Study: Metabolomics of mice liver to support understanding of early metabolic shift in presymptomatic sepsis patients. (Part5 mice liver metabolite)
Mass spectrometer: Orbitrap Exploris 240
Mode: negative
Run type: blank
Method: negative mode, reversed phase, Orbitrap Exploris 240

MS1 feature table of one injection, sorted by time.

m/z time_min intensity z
624.754 9.17 3.7e4 -
251.914 9.17 3.5e4 -
274.960 9.17 3.5e4 -
187.889 9.17 3.2e4 -
561.865 9.17 3.1e4 -
314.848 9.17 2.8e4 -
271.228 9.18 4.7e4 -
654.806 9.18 3.9e4 -
594.838 9.18 3.4e4 -
75.009 9.18 3.4e4 -
165.894 9.18 3.0e4 -
146.884 9.18 2.9e4 -
488.808 9.18 2.6e4 -
190.934 9.19 7.0e4 -
673.742 9.19 3.1e4 -
474.781 9.20 4.2e4 -
474.192 9.20 4.2e4 -
416.150 9.20 3.9e4 -
624.708 9.20 3.9e4 -
342.825 9.20 3.8e4 -
162.934 9.20 3.6e4 -
519.778 9.20 3.6e4 -
320.833 9.20 3.2e4 -
189.940 9.20 3.1e4 -
114.949 9.20 2.8e4 -
324.908 9.21 3.2e4 -
321.872 9.21 3.0e4 -
159.887 9.21 3.0e4 -
598.779 9.21 2.3e4 -
278.890 9.22 4.7e4 -
406.121 9.22 4.7e4 -
250.884 9.22 4.4e4 -
738.767 9.22 4.1e4 -
147.942 9.22 3.6e4 -
236.920 9.22 3.1e4 -
556.720 9.24 3.8e4 -
507.876 9.24 3.5e4 -
233.890 9.24 3.3e4 -
579.811 9.24 2.8e4 -
348.839 9.25 3.7e4 -
582.881 9.25 3.1e4 -
617.767 9.25 3.0e4 -
520.910 9.25 3.0e4 -
330.899 9.25 2.8e4 -
152.978 9.25 2.3e4 -
520.162 9.26 9.8e4 -
434.049 9.26 6.8e4 -
402.066 9.26 5.9e4 -
701.960 9.26 5.3e4 -
490.132 9.26 5.1e4 -
472.071 9.26 4.5e4 -
396.077 9.26 4.5e4 -
500.104 9.26 4.4e4 -
447.093 9.26 4.0e4 -
436.046 9.26 3.8e4 -
130.984 9.26 3.5e4 -
470.074 9.27 7.2e4 -
610.809 9.27 5.1e4 -
476.088 9.27 5.0e4 -
482.100 9.27 4.0e4 -
202.929 9.27 3.9e4 -
327.906 9.27 3.8e4 -
538.826 9.27 3.5e4 -
325.172 9.27 2.8e4 -
167.924 9.27 2.6e4 -
343.893 9.28 3.4e4 -
398.887 9.28 3.2e4 -
176.949 9.28 2.9e4 -
404.954 9.28 2.7e4 -
147.935 9.29 2.7e4 -
372.900 9.29 2.3e4 -
102.934 9.30 7.6e4 -
250.145 9.30 7.3e4 -
86.947 9.30 3.5e4 -
166.994 9.30 2.7e4 -
215.862 9.30 2.5e4 -
261.881 9.30 2.4e4 -
402.851 9.30 2.3e4 -
371.292 9.31 6.7e4 -
297.925 9.31 4.4e4 -
426.829 9.31 4.1e4 -
128.871 9.31 2.4e4 -
75.009 9.32 3.4e4 -
174.865 9.32 3.0e4 -
134.988 9.32 2.8e4 -
778.710 9.32 2.8e4 -
347.841 9.32 2.7e4 -
403.850 9.32 2.7e4 -
411.881 9.33 6.0e4 -
342.854 9.33 4.2e4 -
678.797 9.33 3.7e4 -
218.952 9.33 3.6e4 -
147.939 9.33 3.5e4 -
174.952 9.33 3.2e4 -
262.858 9.33 2.7e4 -
553.875 9.33 2.6e4 -
191.932 9.34 5.1e4 -
289.895 9.34 3.7e4 -
437.814 9.34 2.9e4 -
156.895 9.34 2.8e4 -
